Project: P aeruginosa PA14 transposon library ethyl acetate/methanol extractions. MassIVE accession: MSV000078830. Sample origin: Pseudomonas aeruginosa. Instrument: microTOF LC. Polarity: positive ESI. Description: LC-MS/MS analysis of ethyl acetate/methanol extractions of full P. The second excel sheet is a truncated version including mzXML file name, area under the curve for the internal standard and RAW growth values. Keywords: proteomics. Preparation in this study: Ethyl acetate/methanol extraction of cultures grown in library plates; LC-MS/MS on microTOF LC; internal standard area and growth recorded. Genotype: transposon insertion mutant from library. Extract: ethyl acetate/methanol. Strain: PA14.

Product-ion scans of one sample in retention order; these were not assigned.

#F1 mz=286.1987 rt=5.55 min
Product m/z  I(rel)
134.069  11
146.062  76
147.072  27
162.054  22
168.081  19
174.050  15
175.063  100
185.085  22
186.055  76
187.058  17
188.071  25
198.097  16
202.104  11
213.075  22
214.090  16
235.942  17
245.126  13
270.177  13
284.187  10
284.327  19

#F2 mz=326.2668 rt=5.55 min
Product m/z  I(rel)
159.072  100
160.072  27
169.083  16
172.082  34
181.057  12
184.073  78
185.024  12
185.091  29
186.095  34
190.033  27
198.092  25
204.090  16
212.117  15
213.121  15
229.109  14
229.196  14
245.106  20
253.114  27
269.077  16
271.173  16
284.227  16
286.801  19

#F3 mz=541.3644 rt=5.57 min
Product m/z  I(rel)
157.046  19
169.049  15
185.094  22
211.136  32
225.153  37
313.106  33
357.202  73
371.199  40
395.284  100
396.122  16
396.288  34
438.280  15
498.276  32
499.293  14
523.332  19
539.351  11

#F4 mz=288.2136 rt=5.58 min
Product m/z  I(rel)
146.061  8
147.067  14
158.062  8
159.077  11
162.062  6
172.080  9
174.042  6
175.066  100
176.068  5
185.085  8
186.057  89
187.059  8
188.073  21
189.083  8
196.075  7
202.098  6
214.086  9
230.201  10
247.136  6
284.141  7
286.183  77

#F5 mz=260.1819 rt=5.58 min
Product m/z  I(rel)
147.080  35
154.080  20
159.065  21
162.054  31
172.080  45
175.064  100
176.066  24
188.075  35
190.093  17
240.142  29
258.176  37

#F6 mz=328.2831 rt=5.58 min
Product m/z  I(rel)
98.975  10
119.011  10
144.058  6
159.077  15
167.074  17
172.078  31
173.084  8
184.076  19
185.088  20
186.092  17
219.062  6
221.104  5
229.070  8
238.869  8
245.116  7
289.130  7
305.123  7
309.145  6
326.253  100

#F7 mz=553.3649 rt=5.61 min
Product m/z  I(rel)
169.052  7
187.062  17
211.134  78
212.134  6
237.148  3
313.103  4
357.190  100
358.196  13
385.222  3
407.280  77
408.282  13
409.291  17

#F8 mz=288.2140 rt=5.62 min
Product m/z  I(rel)
146.062  6
147.073  5
159.065  8
164.081  7
175.067  53
176.075  8
184.081  6
186.060  74
188.073  28
189.071  8
190.088  8
200.108  9
201.118  6
202.088  8
214.094  7
244.132  12
258.159  7
286.183  100

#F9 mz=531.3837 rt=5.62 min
Product m/z  I(rel)
81.072  11
95.088  11
97.064  12
111.082  6
125.131  6
135.120  53
137.136  15
141.093  7
153.131  100
161.133  18
163.152  31
171.143  53
172.138  7
179.147  24
181.163  16
189.148  8
197.165  7
199.170  17
224.120  6
258.149  6
318.916  6
531.390  13

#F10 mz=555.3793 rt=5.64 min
Product m/z  I(rel)
169.050  19
187.059  5
211.135  69
212.136  17
214.119  5
237.153  10
238.161  7
239.168  16
240.172  8
271.142  4
313.092  4
357.192  82
358.200  23
383.209  14
385.228  22
407.282  41
408.286  19
409.300  100
410.300  30
412.451  4
441.249  4
553.338  82

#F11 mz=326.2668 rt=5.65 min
Product m/z  I(rel)
86.024  48
146.031  24
159.070  100
168.078  27
172.070  72
173.051  25
175.070  20
175.939  29
184.079  87
185.080  64
187.097  35
190.026  23
191.038  30
199.095  29
200.085  25
208.025  33
214.128  25
221.114  25
237.119  58
245.117  27
273.140  41
309.146  27

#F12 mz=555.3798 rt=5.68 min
Product m/z  I(rel)
98.975  4
169.048  9
187.067  7
211.134  69
229.148  4
237.148  6
239.165  21
240.171  6
357.190  66
358.194  17
366.759  4
383.216  5
385.215  21
386.228  5
407.294  6
409.294  100
410.297  24
410.704  4
428.157  5
437.220  4
489.696  4
553.331  12

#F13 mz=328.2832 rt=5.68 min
Product m/z  I(rel)
135.001  9
158.070  10
159.073  69
160.067  10
172.080  75
173.085  29
174.063  12
184.080  34
185.084  45
186.086  13
186.223  10
199.103  9
203.062  14
227.097  14
231.150  10
255.137  14
256.176  12
270.103  14
270.192  14
296.193  18
326.252  100
326.387  12

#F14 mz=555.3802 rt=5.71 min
Product m/z  I(rel)
129.990  4
169.048  19
187.060  6
211.134  100
212.136  7
229.157  5
239.165  25
240.173  12
245.036  4
257.166  5
272.202  4
313.103  5
357.188  97
358.200  9
385.228  31
386.223  7
409.295  89
410.297  23
411.292  5
437.205  4
439.241  6
517.994  5

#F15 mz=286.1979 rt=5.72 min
Product m/z  I(rel)
88.081  16
142.068  9
144.050  13
146.066  26
160.048  14
162.080  14
170.095  11
172.088  13
174.050  17
175.069  100
186.054  47
187.060  10
198.088  17
200.076  9
201.078  14
216.128  20
223.280  9
226.128  11

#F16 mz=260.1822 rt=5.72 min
Product m/z  I(rel)
96.900  14
119.074  22
130.070  29
133.060  17
146.061  25
156.081  23
175.068  100
188.071  33
190.087  25
244.184  16
258.132  15

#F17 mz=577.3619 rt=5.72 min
Product m/z  I(rel)
104.996  16
225.055  8
226.953  9
233.105  10
261.148  8
298.204  8
379.172  100
380.171  10
380.994  8
381.172  15
394.195  6
407.200  39
408.210  8
558.327  6
575.408  7

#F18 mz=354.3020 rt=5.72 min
Product m/z  I(rel)
159.065  19
172.082  100
173.084  77
217.047  21
270.176  27
287.071  21
298.248  27
303.189  21
352.271  15

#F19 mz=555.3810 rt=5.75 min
Product m/z  I(rel)
169.047  7
187.061  6
211.135  44
212.137  7
213.140  6
229.148  4
239.170  13
240.171  3
254.028  4
286.185  5
337.226  3
357.194  76
358.204  16
385.225  28
391.240  4
409.293  100
410.298  17
411.203  3
411.290  7
412.760  4
539.067  4
553.338  7

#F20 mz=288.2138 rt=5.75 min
Product m/z  I(rel)
110.076  22
132.084  22
146.054  16
147.070  64
148.071  12
159.072  36
161.049  26
162.062  24
173.084  16
175.064  100
176.063  17
184.089  22
186.061  82
187.064  14
188.077  36
189.087  14
201.078  45
203.090  14
213.196  16
240.033  25
286.183  88

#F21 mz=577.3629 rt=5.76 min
Product m/z  I(rel)
211.134  5
233.117  12
261.169  8
288.206  8
349.176  5
379.174  100
380.173  17
393.184  7
407.197  25
408.197  11
426.220  5
429.874  14
461.274  8
519.286  5
575.499  7

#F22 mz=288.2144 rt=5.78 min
Product m/z  I(rel)
130.070  14
144.050  13
146.062  28
147.073  34
159.066  12
160.080  11
162.070  11
170.112  11
172.078  16
174.059  31
175.067  63
176.072  27
177.066  12
184.078  13
185.094  19
186.061  47
188.073  58
189.087  11
200.076  17
201.106  10
203.099  11
286.183  100

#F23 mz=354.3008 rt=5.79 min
Product m/z  I(rel)
132.048  15
159.079  17
172.078  100
173.087  28
184.078  13
185.077  19
186.104  28
189.008  17
214.118  12
228.135  14
242.161  18
256.176  13
256.268  13
270.187  14
303.256  16
352.270  77

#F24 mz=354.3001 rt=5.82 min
Product m/z  I(rel)
158.062  28
159.070  49
172.081  100
173.081  63
185.085  18
186.091  20
187.089  14
214.125  45
234.164  20
283.197  21
302.025  18
352.253  13

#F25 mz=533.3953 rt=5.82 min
Product m/z  I(rel)
79.070  3
83.088  3
93.074  8
95.089  11
97.069  15
99.083  3
107.088  13
109.104  10
125.095  9
135.122  23
139.113  5
153.130  92
154.130  13
163.151  80
164.160  3
171.141  33
172.149  6
181.162  100
182.166  18
183.081  3
199.172  36
200.178  5

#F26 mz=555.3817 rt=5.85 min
Product m/z  I(rel)
169.049  15
169.174  4
187.063  6
199.103  4
211.136  73
212.138  20
239.169  22
244.129  3
255.137  4
324.002  5
357.189  88
358.197  15
359.245  4
385.229  28
386.230  5
409.295  100
410.299  28
411.306  8
478.016  4
550.374  4

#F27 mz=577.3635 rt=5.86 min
Product m/z  I(rel)
233.119  11
261.141  8
274.215  6
317.143  7
331.155  8
348.188  7
366.271  5
375.329  4
379.176  100
380.174  13
381.268  4
407.208  23
408.215  12
433.277  5
485.951  5
575.354  5

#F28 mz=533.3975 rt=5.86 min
Product m/z  I(rel)
69.070  5
83.093  6
95.089  6
107.091  7
121.107  6
125.109  9
129.098  6
135.121  40
153.132  100
154.132  14
163.149  66
164.161  7
171.140  49
172.136  8
181.164  78
182.165  12
189.166  7
199.172  50
201.187  5
297.280  6
307.109  5
497.272  8

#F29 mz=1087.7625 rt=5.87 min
Product m/z  I(rel)
199.175  5
211.144  4
234.115  6
357.197  4
409.296  14
457.708  5
552.694  5
554.444  8
555.353  100
556.360  46
557.359  10
558.358  4

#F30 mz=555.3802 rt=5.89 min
Product m/z  I(rel)
187.063  17
188.037  7
211.132  48
212.146  20
239.172  12
240.943  9
268.169  9
272.182  10
284.109  6
294.185  6
352.125  11
355.362  8
357.196  100
358.205  18
376.245  7
378.300  8
385.231  13
388.258  8
409.291  95
410.295  11
411.299  7
494.391  7

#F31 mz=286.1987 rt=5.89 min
Product m/z  I(rel)
146.063  16
147.073  31
159.066  10
161.074  11
172.080  13
174.067  22
175.065  90
186.059  100
187.068  11
188.080  21
198.089  14
199.095  14
200.112  9
201.087  11
202.133  14
214.091  17
262.965  13
268.180  10
284.205  7

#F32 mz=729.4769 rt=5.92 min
Product m/z  I(rel)
71.050  9
169.050  6
188.037  8
211.136  15
239.176  10
259.175  8
267.221  8
281.178  7
315.112  81
333.119  33
355.880  7
385.225  12
395.274  7
437.326  100
438.333  23
447.755  7
531.284  35
532.548  7
583.383  23
584.393  8
596.511  9
616.210  13

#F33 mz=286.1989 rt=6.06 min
Product m/z  I(rel)
95.051  14
117.085  18
147.072  13
162.045  12
172.087  16
175.065  94
176.074  26
186.059  100
188.071  43
198.096  17
201.083  21
203.089  16
206.107  12
212.098  16
214.089  23
216.099  18
228.128  19
232.770  19
234.124  14
270.197  12

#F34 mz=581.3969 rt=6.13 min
Product m/z  I(rel)
90.982  16
158.968  15
159.081  12
239.167  74
240.171  10
243.133  13
258.148  12
280.189  12
282.284  17
314.095  12
383.211  12
385.220  100
386.227  34
435.312  100
436.318  25
447.778  13
466.228  10
479.227  10
542.563  14
578.277  9

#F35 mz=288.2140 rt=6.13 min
Product m/z  I(rel)
132.047  9
147.064  14
148.071  15
159.070  10
162.053  11
171.077  9
175.066  50
176.073  19
183.078  10
186.059  77
189.074  12
195.094  11
198.097  28
200.102  9
202.091  9
203.116  11
212.098  9
214.080  14
215.079  9
236.108  9
270.165  9
286.183  100

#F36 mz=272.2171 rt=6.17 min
Product m/z  I(rel)
159.074  100
160.075  40
168.077  32
172.078  54
175.069  25
183.078  37
186.097  25
201.087  30
270.192  66

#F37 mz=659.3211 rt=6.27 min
Product m/z  I(rel)
218.120  74
261.159  89
347.048  94
347.274  63
391.140  100
637.312  49
640.317  83
652.195  89

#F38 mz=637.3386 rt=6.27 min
Product m/z  I(rel)
105.072  6
141.090  8
147.114  13
161.131  6
163.017  7
226.950  14
239.051  10
286.209  6
295.109  19
332.003  9
337.032  34
362.925  8
371.131  7
393.092  52
394.088  8
395.083  7
395.362  7
469.124  19
525.172  20
526.167  6
581.244  100
582.248  24

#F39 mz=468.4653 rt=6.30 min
Product m/z  I(rel)
81.072  5
83.088  8
84.084  6
85.069  7
102.094  7
122.105  7
123.114  6
125.117  8
128.122  6
158.151  6
184.176  5
284.217  6
301.218  8
310.324  7
311.298  61
312.298  19
313.284  8
328.326  25
329.329  8
368.356  100
369.357  19
398.855  8

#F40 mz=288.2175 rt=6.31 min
Product m/z  I(rel)
146.065  5
159.068  19
163.070  7
171.103  11
172.072  8
174.057  10
175.066  39
176.071  27
182.088  12
184.075  15
186.059  44
188.068  19
189.114  6
201.074  6
203.117  6
211.117  8
213.066  9
245.187  8
270.167  10
272.214  7
286.184  100

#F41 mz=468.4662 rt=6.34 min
Product m/z  I(rel)
97.101  5
102.095  3
172.119  10
249.115  3
262.067  7
311.299  51
312.299  14
328.326  14
350.668  7
368.358  100
369.363  21
371.340  9
394.377  4
412.377  4
466.452  4

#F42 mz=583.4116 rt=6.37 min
Product m/z  I(rel)
169.050  14
173.102  11
187.062  14
239.167  93
240.172  22
267.199  20
270.188  14
286.187  25
302.206  30
306.150  11
314.221  13
316.219  11
352.209  17
357.188  19
385.227  100
386.214  13
413.254  17
437.324  69
438.320  25
498.652  20
560.047  13
581.381  14

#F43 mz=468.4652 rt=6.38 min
Product m/z  I(rel)
84.084  6
85.104  6
102.094  5
116.054  7
123.121  7
245.087  5
274.268  5
311.302  33
312.303  12
313.295  6
328.321  6
368.355  100
369.359  25
370.370  5
394.368  3
413.387  6
415.200  7
450.212  5
466.292  7

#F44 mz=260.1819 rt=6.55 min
Product m/z  I(rel)
131.075  15
132.047  15
146.067  19
159.081  16
174.050  11
175.066  100
176.070  12
186.089  13
188.079  16
189.121  19
198.088  12
248.128  19
258.173  12

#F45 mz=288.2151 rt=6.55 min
Product m/z  I(rel)
146.066  9
147.064  13
148.079  12
159.066  23
160.071  15
168.089  11
172.087  11
174.056  28
175.065  59
176.078  11
186.053  86
187.067  13
188.073  31
189.086  9
200.075  17
201.086  14
271.109  10
286.182  100

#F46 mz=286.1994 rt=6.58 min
Product m/z  I(rel)
145.053  11
147.071  12
158.064  19
159.068  12
160.070  18
162.069  13
173.075  13
174.051  17
175.066  100
183.068  10
184.079  15
185.873  10
186.059  77
188.078  34
189.076  18
198.091  15
200.068  24
202.090  30
214.126  15
242.099  13
284.192  16

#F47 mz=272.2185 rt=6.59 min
Product m/z  I(rel)
147.071  10
159.071  38
160.049  11
162.052  8
170.066  8
172.078  59
173.081  12
176.064  12
184.077  50
185.087  9
186.090  19
198.082  22
216.117  10
270.186  100

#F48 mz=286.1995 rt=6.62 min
Product m/z  I(rel)
133.060  25
145.061  22
146.056  27
147.064  17
162.053  23
175.066  93
176.074  21
181.070  14
183.104  17
184.080  100
186.062  52
187.071  35
188.072  41
198.091  41
200.083  25
201.086  18
202.118  17
214.080  34
215.051  22
244.098  23
245.165  24
284.175  19

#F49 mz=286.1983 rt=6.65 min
Product m/z  I(rel)
93.074  11
118.068  9
145.047  12
146.065  41
147.067  14
159.074  52
170.063  8
174.056  14
175.065  70
186.062  100
187.057  8
188.076  28
190.097  10
198.098  19
199.105  12
200.113  9
202.093  9
203.100  10
217.105  10
240.143  10
260.223  8
271.185  12

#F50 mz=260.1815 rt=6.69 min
Product m/z  I(rel)
145.055  21
147.073  17
159.068  34
175.067  100
176.075  20
186.038  14
188.072  48
189.085  26
258.156  34

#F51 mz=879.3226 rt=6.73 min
Product m/z  I(rel)
171.879  5
172.115  31
173.122  9
195.005  5
226.953  7
268.036  7
269.004  7
270.187  7
286.035  10
288.195  7
289.148  4
302.213  4
471.105  100
471.349  5
472.103  25
472.928  5
473.097  40
474.113  16
529.430  6

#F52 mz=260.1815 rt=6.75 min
Product m/z  I(rel)
132.061  25
146.053  28
159.072  21
172.079  17
175.064  100
176.073  31
186.066  19
188.070  53
258.148  20

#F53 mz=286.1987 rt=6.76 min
Product m/z  I(rel)
129.050  12
130.069  11
146.063  26
154.068  12
159.070  33
171.068  12
172.079  13
173.084  11
174.056  27
175.064  54
185.084  14
186.056  100
187.058  9
188.069  44
189.077  11
198.096  37
200.066  30
201.069  11
210.134  13
216.108  10
258.127  12
270.186  13

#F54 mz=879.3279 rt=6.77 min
Product m/z  I(rel)
116.057  6
172.118  26
286.038  4
471.106  100
472.107  23
473.104  53
474.102  8
475.099  3

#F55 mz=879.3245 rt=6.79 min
Product m/z  I(rel)
116.055  10
172.117  19
286.037  8
471.106  100
472.108  22
473.102  40
474.106  5
475.098  3

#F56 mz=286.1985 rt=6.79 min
Product m/z  I(rel)
133.104  9
146.061  21
147.072  17
157.085  13
159.070  18
160.047  11
162.093  13
172.079  10
173.084  10
175.062  91
186.056  100
188.072  53
189.080  19
196.078  12
198.092  11
200.111  12
201.086  15
202.091  11
226.127  12
245.135  13
258.158  12
284.210  12

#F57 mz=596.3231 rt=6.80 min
Product m/z  I(rel)
167.181  57
198.078  56
246.164  41
301.215  36
313.274  74
341.216  43
348.174  31
358.056  57
396.397  41
441.224  48
471.098  46
497.278  100
562.837  90
578.552  74

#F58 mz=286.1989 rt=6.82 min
Product m/z  I(rel)
146.062  14
147.070  13
148.078  7
158.060  6
159.064  5
162.060  5
167.081  9
170.102  6
175.063  100
184.087  6
185.083  6
186.055  47
187.065  14
188.060  11
189.094  8
198.092  7
200.101  9
202.094  11
258.177  6
270.200  7
284.208  7
284.332  7

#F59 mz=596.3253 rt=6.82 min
Product m/z  I(rel)
167.139  49
263.158  36
276.116  42
287.144  44
313.272  40
314.267  31
327.208  36
339.098  45
341.244  31
385.152  42
396.366  38
398.240  35
441.240  38
442.203  69
444.221  35
481.315  38
497.270  100
498.276  36
525.356  36
555.454  45
593.269  53

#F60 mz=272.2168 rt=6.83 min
Product m/z  I(rel)
131.074  9
159.070  68
160.070  23
161.072  15
169.081  11
172.078  32
173.078  13
174.057  10
183.206  8
184.078  34
185.085  34
185.170  8
202.099  9
223.860  8
270.187  100

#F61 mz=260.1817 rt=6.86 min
Product m/z  I(rel)
146.051  42
147.072  93
158.061  28
159.073  99
160.063  46
163.060  28
175.065  100
176.065  30
186.063  37
242.150  90
245.134  28
258.189  25

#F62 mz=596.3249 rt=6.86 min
Product m/z  I(rel)
140.015  56
158.029  56
226.952  62
249.243  62
293.936  49
354.903  51
396.360  69
497.280  100
575.428  42

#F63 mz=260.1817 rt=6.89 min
Product m/z  I(rel)
118.067  10
133.052  25
147.070  64
158.189  11
159.067  27
160.077  29
162.059  33
174.056  17
175.066  100
176.069  15
186.094  33
189.086  38
202.091  9
